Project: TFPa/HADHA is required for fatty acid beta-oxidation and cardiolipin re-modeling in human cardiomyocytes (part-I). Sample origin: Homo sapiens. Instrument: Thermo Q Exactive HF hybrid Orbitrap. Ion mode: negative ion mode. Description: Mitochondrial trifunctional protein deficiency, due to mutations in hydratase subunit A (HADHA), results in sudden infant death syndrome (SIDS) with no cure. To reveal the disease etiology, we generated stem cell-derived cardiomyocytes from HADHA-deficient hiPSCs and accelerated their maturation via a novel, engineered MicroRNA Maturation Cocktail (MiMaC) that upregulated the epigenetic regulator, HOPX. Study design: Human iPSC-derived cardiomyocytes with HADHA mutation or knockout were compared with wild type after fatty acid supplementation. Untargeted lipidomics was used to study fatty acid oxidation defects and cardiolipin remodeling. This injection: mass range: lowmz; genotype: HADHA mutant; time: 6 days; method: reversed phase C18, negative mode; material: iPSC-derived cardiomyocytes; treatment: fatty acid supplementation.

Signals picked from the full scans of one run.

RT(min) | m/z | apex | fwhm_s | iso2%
3.45 | 463.3796 | 4.5e5 | 3 | -
3.45 | 694.4672 | 3.6e5 | 3 | -
3.45 | 741.4723 | 2.6e5 | 3 | -
3.45 | 246.9811 | 1.8e5 | 12 | -
3.45 | 680.4508 | 1.7e5 | 2 | -
3.46 | 368.2472 | 2.6e5 | 34 | -
3.46 | 445.3690 | 2.4e5 | 4 | -
3.46 | 431.3379 | 2.0e5 | 2 | -
3.46 | 409.3689 | 3.9e5 | 4 | -
3.48 | 361.3114 | 5.4e5 | 3 | -
3.48 | 841.5032 | 3.5e5 | 2 | -
3.49 | 127.0001 | 1.0e6 | 5 | -
3.49 | 119.9457 | 4.0e5 | 24 | -
3.49 | 116.9712 | 2.5e5 | 9 | -
3.49 | 211.2290 | 2.2e5 | 2 | -
3.49 | 212.9251 | 2.1e5 | 3 | -
3.50 | 212.0488 | 1.3e5 | 8 | -
3.51 | 401.3272 | 2.1e5 | 3 | -
3.51 | 423.3268 | 1.5e5 | 3 | -
3.51 | 127.0000 | 9.8e5 | 1 | -
3.51 | 867.5203 | 1.8e5 | 2 | -
3.52 | 817.5039 | 9.7e5 | 4 | 18
3.52 | 116.9273 | 7.9e5 | 5 | -
3.52 | 121.9428 | 1.5e5 | 12 | -
3.54 | 143.9903 | 1.6e5 | 16 | -
3.55 | 127.0001 | 9.2e5 | 7 | -
3.55 | 114.9350 | 2.6e5 | 39 | -
3.56 | 212.1337 | 6.1e5 | 4 | -
3.56 | 607.4223 | 2.5e5 | 2 | -
3.56 | 212.9271 | 1.6e5 | 5 | -
3.56 | 211.2266 | 1.6e5 | 3 | -
3.56 | 583.3773 | 1.5e5 | 2 | -
3.56 | 212.1301 | 8.3e5 | 31 | -
3.56 | 208.3514 | 1.6e5 | 18 | -
3.56 | 215.8977 | 1.5e5 | 21 | -
3.57 | 443.2477 | 4.0e5 | 3 | -
3.57 | 767.4877 | 2.4e5 | 6 | -
3.58 | 743.4868 | 4.6e5 | 4 | -
3.58 | 843.5191 | 4.2e5 | 2 | -
3.58 | 395.2655 | 1.4e5 | 15 | -
3.58 | 123.0552 | 1.2e5 | 5 | -
3.59 | 742.5041 | 2.9e5 | 2 | -
3.61 | 638.4199 | 1.6e5 | 2 | -
3.63 | 819.5192 | 7.0e5 | 3 | 22
3.63 | 212.1006 | 1.7e5 | 12 | -
3.63 | 396.3481 | 1.3e5 | 2 | -
3.63 | 851.5062 | 1.6e5 | 3 | -
3.64 | 212.0151 | 6.3e5 | 2 | -
3.65 | 459.3271 | 6.5e5 | 3 | -
3.65 | 139.0059 | 2.8e5 | 10 | -
3.65 | 102.9307 | 1.3e5 | 4 | -
3.65 | 729.1790 | 9.4e5 | 2 | 55
3.65 | 212.0175 | 8.2e5 | 41 | -
3.65 | 314.0780 | 6.8e5 | 2 | -
3.65 | 166.0395 | 6.7e5 | 2 | -
3.65 | 149.0085 | 5.7e5 | 2 | -
3.65 | 855.5038 | 2.0e5 | 4 | -
3.65 | 225.0618 | 1.8e5 | 3 | -
3.66 | 116.9273 | 7.3e5 | 10 | -
3.66 | 223.0278 | 6.7e5 | 2 | -
3.66 | 719.1498 | 5.5e5 | 2 | 69
3.66 | 315.0749 | 4.3e5 | 2 | -
3.66 | 297.0469 | 3.4e5 | 2 | -
3.66 | 746.1691 | 3.2e5 | 2 | 55
3.66 | 240.0584 | 2.6e5 | 3 | -
3.66 | 241.0561 | 2.5e5 | 2 | -
3.66 | 723.1469 | 1.4e5 | 2 | -
3.66 | 357.3011 | 1.3e5 | 2 | -
3.67 | 459.3480 | 5.3e5 | 2 | -
3.68 | 1167.7008 | 2.4e5 | 2 | -
3.69 | 127.0001 | 9.9e5 | 4 | -
3.69 | 481.3308 | 2.1e5 | 36 | -
3.69 | 303.2330 | 1.2e5 | 18 | -
3.69 | 211.2288 | 1.7e5 | 5 | -
3.71 | 743.4880 | 9.7e5 | 3 | 10
3.71 | 212.1334 | 6.4e5 | 4 | -
3.71 | 844.5223 | 1.3e5 | 5 | -
3.72 | 115.9194 | 7.2e5 | 2 | -
3.72 | 156.9800 | 2.4e5 | 41 | -
3.72 | 869.5343 | 1.9e5 | 2 | -
3.72 | 220.0196 | 1.6e5 | 5 | -
3.72 | 276.9916 | 1.2e5 | 7 | -
3.73 | 479.3743 | 3.0e5 | 3 | -
3.74 | 212.0967 | 1.8e5 | 14 | -
3.75 | 962.3253 | 5.0e5 | 3 | 24
3.75 | 945.3374 | 3.4e5 | 2 | -
3.75 | 935.3088 | 2.3e5 | 3 | 48
3.75 | 539.3957 | 1.7e5 | 3 | -
3.75 | 1059.3142 | 1.3e5 | 2 | -
3.75 | 525.3802 | 1.2e5 | 3 | -
3.76 | 881.5202 | 3.8e5 | 5 | 9
3.76 | 139.0059 | 2.7e5 | 8 | -
3.76 | 719.4878 | 2.3e5 | 4 | -
3.76 | 122.0347 | 2.2e5 | 9 | -
3.76 | 901.5236 | 1.6e5 | 4 | -
3.77 | 508.3498 | 2.4e5 | 31 | -
3.77 | 716.4322 | 1.5e5 | 2 | -
3.77 | 675.3902 | 1.4e5 | 6 | -
3.78 | 211.2273 | 2.1e5 | 4 | -
3.78 | 425.3061 | 1.9e5 | 2 | -
3.78 | 619.4437 | 1.3e5 | 2 | -
3.78 | 902.5255 | 1.2e5 | 3 | -
3.79 | 212.9270 | 1.9e5 | 4 | -
3.80 | 479.3741 | 1.2e5 | 2 | -
3.81 | 127.0002 | 8.8e5 | 4 | -
3.83 | 127.0001 | 9.8e5 | 7 | -
3.83 | 845.5348 | 3.1e5 | 6 | -
3.83 | 363.3269 | 2.1e5 | 3 | -
3.83 | 116.9333 | 1.2e5 | 8 | -
3.84 | 116.9273 | 8.5e5 | 6 | -
3.84 | 519.3481 | 1.3e5 | 2 | -
3.84 | 827.5072 | 2.2e5 | 3 | -
3.86 | 212.1299 | 7.5e5 | 9 | -
3.87 | 831.5050 | 2.9e5 | 4 | -
3.87 | 877.5217 | 2.7e5 | 3 | -
3.87 | 846.5388 | 1.7e5 | 6 | -
3.87 | 146.9649 | 8.0e5 | 2 | -
3.87 | 116.9273 | 6.8e5 | 13 | -
3.87 | 769.5036 | 6.1e5 | 4 | -
3.87 | 515.3511 | 4.5e5 | 2 | 25
3.87 | 881.5216 | 4.1e5 | 3 | -
3.87 | 101.9325 | 4.1e5 | 60 | -
3.87 | 542.3700 | 2.1e5 | 2 | -
3.87 | 479.3741 | 1.8e5 | 2 | -
3.88 | 115.9194 | 6.9e5 | 4 | -
3.89 | 523.4005 | 3.2e5 | 3 | -
3.89 | 509.3848 | 2.9e5 | 3 | -
3.89 | 157.0510 | 2.1e5 | 65 | -
3.89 | 208.3528 | 1.6e5 | 6 | -
3.90 | 903.5375 | 1.6e5 | 2 | -
3.90 | 211.2294 | 1.5e5 | 6 | -
3.90 | 839.5067 | 2.0e5 | 3 | -
3.91 | 212.0556 | 3.2e5 | 22 | -
3.91 | 743.1404 | 1.8e5 | 3 | 55
3.91 | 461.3641 | 1.7e5 | 5 | -
3.91 | 212.9244 | 1.4e5 | 4 | -
3.92 | 853.5221 | 6.0e5 | 4 | -
3.92 | 856.4965 | 2.0e5 | 3 | -
3.92 | 192.8797 | 1.9e5 | 3 | -
3.92 | 143.1066 | 1.3e5 | 3 | -
3.93 | 212.1288 | 7.0e5 | 3 | -
3.93 | 442.3981 | 4.7e5 | 3 | -
3.93 | 829.4783 | 2.5e5 | 4 | -
3.93 | 877.5217 | 1.6e5 | 2 | -
3.93 | 907.5355 | 5.9e5 | 3 | -
3.93 | 437.4000 | 4.0e5 | 3 | -
3.93 | 694.5038 | 2.8e5 | 3 | -
3.93 | 178.0613 | 2.0e5 | 27 | -
3.93 | 160.9729 | 1.5e5 | 37 | -
3.93 | 675.3905 | 1.5e5 | 2 | -
3.93 | 680.4877 | 1.5e5 | 2 | -
3.93 | 935.5261 | 1.5e5 | 3 | -
3.94 | 159.9746 | 5.3e5 | 50 | -
3.94 | 156.0557 | 1.7e5 | 70 | -
3.94 | 118.0034 | 1.6e5 | 36 | -
3.94 | 212.0523 | 1.4e5 | 25 | -
3.95 | 537.3799 | 9.8e5 | 3 | -
3.95 | 523.3642 | 5.9e5 | 3 | -
3.95 | 477.3589 | 1.7e5 | 3 | -
3.96 | 593.1229 | 5.0e5 | 3 | 37
3.96 | 808.5079 | 2.9e5 | 5 | -
3.96 | 212.1322 | 8.9e5 | 6 | -
3.96 | 639.1282 | 2.8e5 | 3 | -
3.96 | 1021.5257 | 1.4e5 | 3 | -
3.97 | 915.4779 | 2.0e5 | 4 | 44
3.97 | 832.5136 | 1.3e5 | 2 | -
3.98 | 134.8935 | 1.0e6 | 4 | -
3.98 | 939.5232 | 8.0e5 | 4 | 16
3.98 | 212.0198 | 8.0e5 | 7 | -
3.98 | 807.5040 | 6.4e5 | 6 | -
3.98 | 139.0059 | 4.3e5 | 16 | -
3.98 | 136.8905 | 2.9e5 | 4 | -
3.98 | 459.3270 | 2.7e5 | 3 | -
3.98 | 925.5076 | 2.4e5 | 3 | -
3.98 | 214.3799 | 2.1e5 | 3 | -
3.98 | 112.9844 | 2.0e5 | 5 | -
3.98 | 1007.5093 | 1.6e5 | 3 | -
3.98 | 135.8937 | 1.4e5 | 4 | -
3.98 | 136.0505 | 1.4e5 | 8 | -
3.99 | 590.4197 | 3.9e5 | 3 | -
3.99 | 693.4718 | 1.6e5 | 3 | -
3.99 | 297.2434 | 1.3e5 | 3 | -
3.99 | 212.0161 | 7.6e5 | 3 | -
3.99 | 215.8998 | 1.5e5 | 6 | -
4.01 | 311.1688 | 2.3e5 | 5 | -
4.01 | 451.3108 | 1.4e5 | 4 | -
4.01 | 871.5510 | 1.4e5 | 2 | -
4.01 | 345.1376 | 1.4e5 | 5 | -
4.01 | 146.0236 | 1.3e5 | 7 | -
4.02 | 212.1304 | 8.0e5 | 7 | -
4.02 | 523.4004 | 2.7e5 | 3 | -
4.02 | 951.5226 | 2.4e5 | 4 | -
4.02 | 509.3849 | 1.9e5 | 3 | -
4.02 | 782.4994 | 1.7e5 | 4 | -
4.02 | 941.4934 | 1.6e5 | 5 | -
4.02 | 897.4601 | 1.4e5 | 3 | -
4.02 | 121.0283 | 1.3e5 | 2 | -
4.03 | 965.5386 | 8.7e5 | 5 | 21
4.03 | 450.3150 | 5.9e5 | 7 | -
4.03 | 983.4603 | 4.4e5 | 2 | 22
